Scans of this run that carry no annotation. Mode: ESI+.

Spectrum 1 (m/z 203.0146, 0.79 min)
very strong (over 50%):
105.0034 / 87.9771
strong (20 to 50%):
203.0146 / 142.9825
medium (5 to 20%):
160.0089 / 117.0032
weak (up to 5%):
62.9822

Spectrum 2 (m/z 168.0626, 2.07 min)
very strong (over 50%):
168.0629 / 150.0546
medium (5 to 20%):
138.0550 / 75.9932

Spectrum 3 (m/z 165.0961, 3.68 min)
very strong (over 50%):
165.0962
weak (up to 5%):
123.9315 / 91.0231 / 68.9227

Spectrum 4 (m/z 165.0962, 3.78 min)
very strong (over 50%):
165.0961
weak (up to 5%):
155.0834 / 153.8997 / 123.8407 / 101.0597 / 91.0213 / 83.0494 / 75.9891 / 62.9801 / 55.0547

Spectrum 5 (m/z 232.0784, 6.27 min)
very strong (over 50%):
232.0791 / 214.0605
strong (20 to 50%):
73.0844 / 72.0811
medium (5 to 20%):
187.0498
weak (up to 5%):
55.0547

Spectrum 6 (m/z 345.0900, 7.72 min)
very strong (over 50%):
101.0597
strong (20 to 50%):
59.0497
medium (5 to 20%):
345.0900

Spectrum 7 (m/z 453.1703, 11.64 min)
very strong (over 50%):
453.1695 / 336.1122
medium (5 to 20%):
304.0480 / 226.7815 / 179.1545 / 179.1453 / 169.2173 / 123.9878 / 98.0152 / 94.0560

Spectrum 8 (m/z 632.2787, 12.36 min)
very strong (over 50%):
632.2793 / 357.0548 / 195.0026
medium (5 to 20%):
277.0885 / 179.1405
weak (up to 5%):
304.0475 / 226.2083 / 179.1506

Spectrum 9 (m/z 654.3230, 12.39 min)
very strong (over 50%):
320.2580
strong (20 to 50%):
86.0601
medium (5 to 20%):
573.9968 / 492.2685 / 304.0440 / 302.2465 / 286.7477 / 180.9119 / 123.8341 / 93.9380

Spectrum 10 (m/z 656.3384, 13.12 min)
very strong (over 50%):
322.2731
medium (5 to 20%):
640.4596 / 494.2867 / 304.2634 / 304.0435 / 179.1558 / 179.1460 / 179.1157 / 86.0603
weak (up to 5%):
135.0765

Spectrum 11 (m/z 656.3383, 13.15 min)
very strong (over 50%):
322.2731
strong (20 to 50%):
86.0602
medium (5 to 20%):
640.4276 / 494.2855 / 340.2835 / 304.2627 / 304.0498 / 179.1616 / 179.1291 / 179.1210

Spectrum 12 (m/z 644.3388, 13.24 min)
very strong (over 50%):
310.2731
strong (20 to 50%):
292.2624
medium (5 to 20%):
482.2863 / 86.0602
weak (up to 5%):
640.4304 / 179.1469 / 179.1378

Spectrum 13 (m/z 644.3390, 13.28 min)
very strong (over 50%):
310.2730
medium (5 to 20%):
640.4104 / 482.2867 / 304.0435 / 292.2626 / 179.1436 / 179.1351 / 179.1202 / 169.2174 / 86.0602

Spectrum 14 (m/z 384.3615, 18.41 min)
very strong (over 50%):
384.3615
medium (5 to 20%):
304.0444 / 225.0639 / 179.8593 / 179.1530 / 155.0791 / 108.0807 / 104.8699 / 96.0809 / 94.0182

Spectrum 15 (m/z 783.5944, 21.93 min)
very strong (over 50%):
783.5953
strong (20 to 50%):
716.2814 / 716.2029 / 716.0259 / 670.5090 / 571.4444 / 304.0452
medium (5 to 20%):
716.3668 / 716.1477 / 624.5040

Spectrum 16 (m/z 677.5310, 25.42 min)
very strong (over 50%):
677.5302
medium (5 to 20%):
640.3298 / 617.5059 / 241.2001 / 227.9639 / 179.1239 / 179.1150 / 179.0828 / 169.1976 / 85.8693

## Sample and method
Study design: Untargeted comparative metabolomics of C. elegans wild type and hacl-1 alpha-oxidation mutants, including citronellic acid supplementation and cyclopropane-lipid-deficient bacterial diet. These runs are pooled samples used for MS/MS acquisition.
Sample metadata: run type: pooled QC; method: positive ionization, MS/MS, C18 HPLC-HRMS
Study: Comparative metabolomics with Metaboseek reveals functions of peroxisomal alpha-oxidation in C. elegans
